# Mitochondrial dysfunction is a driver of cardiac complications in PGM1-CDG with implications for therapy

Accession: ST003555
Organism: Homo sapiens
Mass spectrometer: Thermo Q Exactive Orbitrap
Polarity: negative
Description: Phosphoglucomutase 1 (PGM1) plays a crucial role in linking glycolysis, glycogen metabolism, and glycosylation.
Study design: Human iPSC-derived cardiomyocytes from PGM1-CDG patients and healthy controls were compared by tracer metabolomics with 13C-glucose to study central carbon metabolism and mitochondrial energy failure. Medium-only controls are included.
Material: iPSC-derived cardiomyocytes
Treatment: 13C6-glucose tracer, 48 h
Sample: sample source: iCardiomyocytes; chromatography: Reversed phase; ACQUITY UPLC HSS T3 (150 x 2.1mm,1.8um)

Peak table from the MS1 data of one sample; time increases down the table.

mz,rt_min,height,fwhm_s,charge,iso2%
305.212,29.81,4.6e5,14,-,-
413.302,29.82,1.6e7,10,1,2
141.017,29.82,9.4e6,58,-,-
272.223,29.82,3.9e6,10,1,-
139.077,29.82,2.9e6,12,1,-
389.257,29.82,1.5e6,10,1,29
399.286,29.82,1.1e6,16,1,-
213.197,29.82,6.0e5,13,-,-
168.176,29.82,5.1e5,10,-,-
296.223,29.83,2.4e6,13,1,-
414.286,29.83,8.7e5,18,-,-
422.339,29.83,5.1e5,14,-,-
404.281,29.83,4.4e5,39,-,-
482.361,29.84,4.6e5,13,-,-
476.386,29.84,4.6e5,12,-,-
340.249,29.86,1.0e6,13,-,-
284.223,29.87,6.2e6,13,1,-
330.228,29.87,1.0e6,14,1,-
354.264,29.87,8.2e5,19,-,-
320.199,29.87,5.4e5,13,-,-
511.376,29.87,4.4e5,13,-,-
247.170,29.88,5.0e5,11,-,-
400.307,29.89,5.0e6,12,1,-
347.270,29.89,7.2e5,12,-,-
462.152,29.89,6.3e5,48,-,-
319.227,29.89,6.2e5,21,-,-
653.302,29.90,5.5e5,10,-,-
453.334,29.91,1.9e6,12,1,-
429.334,29.91,1.7e6,11,1,-
407.291,29.91,9.2e5,13,1,-
425.346,29.91,4.5e5,16,-,-
130.944,29.92,1.2e7,12,-,-
129.056,29.92,2.4e6,17,-,-
227.213,29.92,7.8e5,13,-,-
297.254,29.94,1.3e6,12,1,-
441.297,29.94,1.0e6,13,-,-
422.383,29.94,6.7e5,17,-,-
433.307,29.95,1.8e6,12,1,-
424.343,29.95,1.6e6,17,-,-
337.205,29.95,5.4e5,9,-,-
500.371,29.95,4.7e5,31,-,-
461.152,29.97,3.7e6,58,-,-
397.307,29.97,2.6e6,13,1,-
401.131,29.97,1.6e6,62,-,-
335.270,29.97,1.1e6,18,1,-
371.291,29.98,2.6e6,11,1,-
424.307,29.99,9.7e5,17,1,-
362.269,29.99,6.2e5,23,-,-
463.149,29.99,5.1e5,48,-,-
391.332,29.99,4.7e5,20,-,-
484.413,29.99,4.7e5,14,-,-
337.286,29.99,1.3e6,15,-,-
402.286,29.99,4.5e5,31,-,-
550.460,30.00,1.1e6,12,1,-
297.243,30.01,8.3e5,15,-,-
485.360,30.04,1.2e6,14,1,-
249.186,30.04,1.1e6,11,-,-
531.318,30.04,5.9e5,10,1,-
339.199,30.05,8.5e6,12,-,-
505.302,30.07,2.0e6,10,1,-
483.345,30.07,1.2e6,23,1,-
413.338,30.08,1.2e6,16,1,-
320.259,30.08,9.3e5,9,-,-
366.265,30.08,6.0e5,13,-,-
353.317,30.08,5.5e5,13,-,-
380.280,30.09,1.1e7,10,1,3
376.270,30.09,2.7e6,14,-,-
340.203,30.09,1.6e6,12,-,-
356.235,30.09,6.0e5,8,1,-
368.280,30.10,1.3e6,15,1,-
467.350,30.10,1.2e6,33,-,-
269.187,30.11,5.0e5,12,-,-
377.273,30.12,1.1e6,54,-,-
449.339,30.12,4.7e5,16,-,-
271.228,30.13,3.5e6,15,1,13
484.376,30.13,5.8e5,12,-,-
144.103,30.13,5.0e5,70,-,-
512.444,30.13,4.4e5,18,-,-
250.343,30.14,3.0e6,3,-,-
272.223,30.14,2.6e6,10,1,-
653.302,30.14,7.0e5,9,1,-
299.234,30.15,4.2e6,10,1,-
342.264,30.15,1.1e6,10,1,-
369.276,30.16,2.2e6,12,1,-
429.297,30.16,1.5e6,11,1,-
597.305,30.17,6.8e5,11,1,-
455.328,30.17,6.6e5,11,1,-
250.343,30.18,3.6e6,2,-,-
238.343,30.18,3.5e6,2,-,-
299.259,30.19,1.5e6,16,-,-
476.386,30.19,4.4e5,10,-,-
87.045,30.20,1.7e7,2,-,-
405.312,30.20,6.0e5,13,-,-
234.186,30.20,4.7e5,15,-,-
130.944,30.21,1.1e7,5,-,-
250.343,30.21,3.6e6,8,-,-
197.155,30.21,2.2e6,9,1,-
405.287,30.21,2.0e6,9,1,-
237.337,30.21,1.2e6,10,-,-
386.291,30.21,9.6e5,12,-,-
